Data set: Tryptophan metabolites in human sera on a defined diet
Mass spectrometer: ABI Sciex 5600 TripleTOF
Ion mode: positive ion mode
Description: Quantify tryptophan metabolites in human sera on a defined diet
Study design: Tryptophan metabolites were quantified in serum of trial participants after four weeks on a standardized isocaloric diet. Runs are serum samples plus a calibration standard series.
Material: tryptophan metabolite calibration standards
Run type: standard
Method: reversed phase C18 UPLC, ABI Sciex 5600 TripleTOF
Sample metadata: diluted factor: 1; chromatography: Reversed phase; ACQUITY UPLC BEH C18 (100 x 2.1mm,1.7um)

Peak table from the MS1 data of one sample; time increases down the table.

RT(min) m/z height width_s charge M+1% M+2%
10.27 209.140 1.7e2 23 - - -
10.27 116.983 1.7e2 41 - - -
10.27 138.001 1.7e2 39 - - -
10.27 135.959 1.6e2 11 - - -
10.27 245.882 1.6e2 14 - - -
10.27 186.005 1.4e2 41 - - -
10.27 131.130 1.4e2 25 - - -
10.27 269.207 1.3e2 21 - - -
10.27 257.165 1.2e2 18 - - -
10.27 133.041 1.2e2 32 - - -
10.27 79.005 1.2e2 60 - - -
10.27 155.122 1.1e2 51 - - -
10.27 186.241 1.0e2 18 - - -
10.27 81.075 1.0e2 34 - - -
10.27 135.940 1.0e2 44 - - -
10.27 217.028 9.9e1 57 - - -
10.27 293.171 9.9e1 14 - - -
10.27 269.172 9.4e1 18 - - -
10.27 59.053 8.7e1 156 - - -
10.27 121.077 7.4e1 14 - - -
10.27 95.961 6.6e1 21 - - -
10.27 82.020 6.5e1 37 - - -
10.31 107.095 2.0e2 9 - - -
10.31 139.089 8.0e1 18 - - -
10.31 97.073 6.4e1 62 - - -
10.31 146.946 6.1e1 32 - - -
10.31 72.085 6.0e1 21 - - -
10.31 88.083 5.0e1 30 - - -
10.35 341.139 2.3e2 18 - - -
10.35 111.971 2.3e2 21 - - -
10.35 243.911 2.1e2 32 - - -
10.35 172.011 2.0e2 28 - - -
10.35 392.339 1.8e2 18 - - -
10.35 191.956 1.8e2 16 - - -
10.35 133.943 1.7e2 30 - - -
10.35 131.132 1.7e2 21 - - -
10.35 279.194 1.7e2 28 - - -
10.35 155.125 1.7e2 21 - - -
10.35 185.137 1.6e2 23 - - -
10.35 155.098 1.6e2 18 - - -
